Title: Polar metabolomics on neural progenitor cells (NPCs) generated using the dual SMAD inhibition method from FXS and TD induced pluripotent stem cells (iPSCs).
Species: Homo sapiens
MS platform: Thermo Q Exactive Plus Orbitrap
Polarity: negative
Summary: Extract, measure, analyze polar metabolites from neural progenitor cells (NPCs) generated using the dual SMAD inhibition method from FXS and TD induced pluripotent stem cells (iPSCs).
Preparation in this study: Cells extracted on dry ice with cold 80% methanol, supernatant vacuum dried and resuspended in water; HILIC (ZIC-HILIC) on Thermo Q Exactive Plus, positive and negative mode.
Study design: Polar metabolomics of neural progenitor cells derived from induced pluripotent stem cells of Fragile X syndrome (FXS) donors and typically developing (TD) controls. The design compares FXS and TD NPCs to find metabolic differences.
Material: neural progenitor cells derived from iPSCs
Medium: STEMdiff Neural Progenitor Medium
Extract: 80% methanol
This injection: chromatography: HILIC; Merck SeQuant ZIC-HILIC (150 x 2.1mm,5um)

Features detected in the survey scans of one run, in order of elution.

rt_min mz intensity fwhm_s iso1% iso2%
1.45 154.025 1.6e5 9 - -
1.45 142.061 1.5e5 7 - -
1.45 192.052 1.4e5 13 - -
1.45 124.998 1.4e5 10 - -
1.45 178.081 1.4e5 7 - -
1.45 103.029 1.3e5 13 - -
1.47 134.046 2.6e5 22 - -
1.47 101.982 1.7e5 7 - -
1.47 124.047 1.5e5 23 - -
1.52 117.019 8.1e5 10 - -
1.52 106.036 3.6e5 9 - -
1.52 220.083 2.6e5 9 - -
1.52 93.027 2.2e5 16 - -
1.52 160.087 1.6e5 19 - -
1.52 129.029 1.6e5 17 - -
1.52 147.075 1.6e5 13 - -
1.52 188.046 1.5e5 24 - -
1.52 153.041 1.4e5 7 - -
1.52 129.045 1.4e5 14 - -
1.52 93.019 1.4e5 7 - -
1.54 82.048 1.5e5 47 - -
1.54 185.111 1.3e5 40 - -
1.59 80.010 1.4e5 20 - -
1.64 206.068 2.5e5 23 - -
1.64 112.003 1.8e5 36 - -
1.64 123.038 1.6e5 14 - -
1.64 175.098 1.5e5 19 - -
1.64 96.968 1.5e5 29 - -
1.64 126.066 1.4e5 20 - -
1.64 178.081 1.4e5 7 - -
1.66 214.109 2.6e5 14 - -
1.66 163.069 1.9e5 24 - -
1.66 110.071 1.9e5 22 - -
1.66 170.071 1.6e5 19 - -
1.66 142.061 1.5e5 7 - -
1.66 167.045 1.5e5 24 - -
1.66 162.041 1.3e5 6 - -
1.69 132.029 2.3e5 24 - -
1.69 228.932 1.9e5 20 - -
1.69 101.982 1.6e5 14 - -
1.69 220.101 1.4e5 9 - -
1.69 103.029 1.3e5 19 - -
1.71 172.957 2.1e5 57 - -
1.76 192.041 1.6e5 30 - -
1.76 125.054 1.4e5 17 - -
1.76 186.066 1.3e5 16 - -
1.76 151.025 1.3e5 13 - -
1.78 117.019 7.7e5 24 - -
1.78 155.035 5.8e5 20 - -
1.78 226.073 5.5e5 10 - -
1.78 124.014 5.1e5 9 - -
1.78 119.035 4.5e5 9 - -
1.78 242.105 4.3e5 16 - -
1.78 118.003 4.1e5 19 - -
1.78 182.046 4.0e5 23 - -
1.78 212.057 3.9e5 24 - -
1.78 240.089 3.4e5 7 - -
1.78 266.116 3.0e5 13 5 -
1.78 282.111 2.6e5 16 - -
1.78 149.071 2.4e5 21 - -
1.78 131.060 2.3e5 26 - -
1.78 221.068 2.1e5 16 - -
1.78 156.040 1.9e5 14 - -
1.78 204.052 1.8e5 23 - -
1.78 145.015 1.8e5 7 - -
1.78 224.057 1.7e5 4 - -
1.78 145.059 1.7e5 45 - -
1.78 134.059 1.7e5 27 - -
1.78 124.039 1.6e5 34 - -
1.78 163.025 1.5e5 11 - -
1.78 308.127 1.5e5 6 - -
1.78 235.083 1.5e5 4 - -
1.78 163.050 1.4e5 6 - -
1.78 174.049 1.4e5 11 - -
1.81 773.535 6.5e5 7 57 -
1.81 745.503 2.1e5 6 - -
1.81 215.104 1.8e5 19 - -
1.81 170.996 1.8e5 29 - -
1.83 747.519 5.1e5 9 - -
1.83 134.046 2.6e5 50 - -
1.83 174.030 2.0e5 19 - -
1.83 201.041 1.7e5 19 - -
1.83 188.065 1.7e5 6 - -
1.83 103.998 1.4e5 6 - -
1.83 190.081 1.3e5 6 - -
1.85 887.565 1.2e6 10 51 16
1.85 786.530 1.1e6 10 43 -
1.85 788.546 8.3e5 10 57 -
1.85 883.535 7.2e5 9 73 -
1.85 760.515 5.3e5 10 47 -
1.85 392.761 5.2e5 10 40 -
1.85 812.546 4.6e5 10 49 -
1.85 810.531 4.0e5 9 52 -
1.85 861.551 3.5e5 7 72 -
1.85 838.561 3.5e5 9 49 -
1.85 758.499 2.6e5 9 - -
1.85 836.545 2.4e5 6 - -
1.85 859.535 2.2e5 7 - -
1.85 784.514 2.2e5 6 - -
1.85 840.577 1.5e5 7 - -
